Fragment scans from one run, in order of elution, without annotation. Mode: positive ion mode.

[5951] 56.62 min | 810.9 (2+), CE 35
308.3 4
456.3 4
666.1 21
666.9 3
679.8 49
680.5 46
722.6 24
727.7 6
736.4 100
737.0 72
788.1 30
789.1 3
792.8 5
793.6 11
801.7 7
994.4 8
995.5 3
1065.5 12
1066.5 6
1164.6 29
1165.6 14
1166.7 3
1221.6 14
1222.6 9

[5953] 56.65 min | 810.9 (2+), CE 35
308.3 3
439.2 3
665.9 14
666.5 8
680.0 88
680.9 8
722.4 13
723.1 14
727.7 6
736.3 100
737.0 77
787.9 17
788.6 14
793.1 8
793.8 7
801.7 6
994.4 6
995.5 3
1065.5 12
1066.5 6
1164.5 27
1165.6 17
1221.5 10
1222.6 8

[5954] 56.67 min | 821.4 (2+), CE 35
396.3 19
478.2 17
577.4 15
668.5 67
673.7 15
676.9 15
682.4 85
690.7 18
693.5 15
725.1 30
733.5 29
739.1 53
747.5 14
791.9 14
799.2 37
804.3 56
812.7 100
813.6 14
962.4 14
1070.5 19
1133.5 38
1134.5 16
1169.5 38
1170.7 26
1226.6 49
1227.6 26
1246.6 45
1247.5 18

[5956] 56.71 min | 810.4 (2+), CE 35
666.0 14
680.0 51
722.7 14
727.7 6
736.5 100
788.1 18
793.2 7
994.5 4
1065.5 9
1066.5 4
1164.5 22
1165.5 9
1221.5 9
1222.5 4

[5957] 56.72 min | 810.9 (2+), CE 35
665.8 9
666.5 6
679.8 28
680.5 23
722.6 13
727.7 5
736.6 100
737.5 7
787.8 11
788.5 8
793.1 7
994.5 4
1065.5 8
1066.5 4
1164.5 19
1165.6 8
1221.5 7
1222.5 5

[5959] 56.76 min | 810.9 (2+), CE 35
665.8 7
666.5 7
680.1 53
680.9 6
722.6 13
727.8 4
736.6 100
737.4 12
788.1 16
793.3 7
793.9 3
994.4 4
1065.5 7
1066.5 3
1164.6 15
1165.6 8
1221.5 9
1222.7 6

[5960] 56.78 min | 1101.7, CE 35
339.3 6
485.3 16
486.2 9
504.2 9
514.3 4
607.4 11
632.4 4
647.3 26
665.3 100
859.5 4
891.4 7
892.4 6
970.5 4
988.6 5
1043.5 22
1083.6 28

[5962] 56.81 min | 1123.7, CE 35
994.6 8
1037.6 3
1065.6 100
1066.7 4
1095.6 4
1105.7 25

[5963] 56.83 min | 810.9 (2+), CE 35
666.1 15
679.8 25
680.5 23
722.4 6
723.0 8
727.7 4
736.6 100
737.5 8
787.9 12
788.7 7
793.2 10
801.8 4
994.5 7
1065.5 7
1066.5 3
1164.5 15
1165.5 12
1221.6 6
1222.6 3

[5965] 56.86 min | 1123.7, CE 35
994.5 8
1037.6 4
1065.6 100
1066.7 4
1095.6 4
1105.7 23

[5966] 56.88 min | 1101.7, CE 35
339.3 7
391.2 4
485.3 14
486.3 4
504.4 5
514.3 4
607.3 12
632.4 4
647.3 24
665.3 100
833.8 4
859.4 4
891.4 5
892.4 7
970.5 3
988.4 6
1043.5 22
1073.6 5
1083.7 34

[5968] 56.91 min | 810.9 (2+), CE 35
308.2 6
456.2 3
555.3 3
666.1 21
666.9 3
679.8 55
680.5 42
722.6 26
727.7 8
736.3 100
737.0 92
788.1 32
788.9 6
792.9 5
793.7 11
801.7 6
994.4 7
995.6 4
1065.5 15
1066.5 7
1164.5 32
1165.5 19
1166.7 3
1221.5 11
1222.6 9

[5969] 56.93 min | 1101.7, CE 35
339.2 8
485.3 23
486.4 8
607.3 12
632.4 3
647.4 24
665.3 100
745.3 4
834.4 5
875.4 4
891.4 4
892.4 8
970.6 6
988.6 5
1043.5 15
1073.6 4
1083.6 32

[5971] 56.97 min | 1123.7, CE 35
994.6 7
1037.6 4
1065.6 100
1066.6 3
1095.6 3
1105.6 25

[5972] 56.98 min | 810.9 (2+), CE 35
665.8 9
666.5 5
680.1 53
681.0 5
722.6 12
727.7 7
736.6 100
737.5 9
788.1 21
793.2 7
994.5 5
1065.5 7
1066.4 4
1164.5 19
1165.5 11
1221.5 8
1222.6 4

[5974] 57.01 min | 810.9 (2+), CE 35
308.2 4
666.1 19
667.0 3
680.0 82
680.9 9
722.6 27
727.3 4
727.9 6
736.4 100
737.0 77
788.1 28
788.9 3
793.2 13
794.0 6
801.4 3
994.4 7
1065.5 13
1066.5 5
1164.5 26
1165.6 16
1166.6 3
1221.6 10
1222.6 7

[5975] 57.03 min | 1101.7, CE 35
339.1 4
357.1 3
372.2 4
485.3 12
486.3 12
504.2 5
536.4 4
607.2 8
632.4 3
647.4 27
665.3 100
745.3 5
875.5 3
891.3 7
892.3 6
970.5 6
1043.5 14
1083.6 29

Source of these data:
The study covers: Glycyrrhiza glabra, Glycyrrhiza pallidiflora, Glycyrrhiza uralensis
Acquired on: LTQ-FT (Thermo Fisher Scientific)
This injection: tissue: leaf; organism: Glycyrrhiza glabra; isolate: KDRI2022_SE34_GG0001
Title: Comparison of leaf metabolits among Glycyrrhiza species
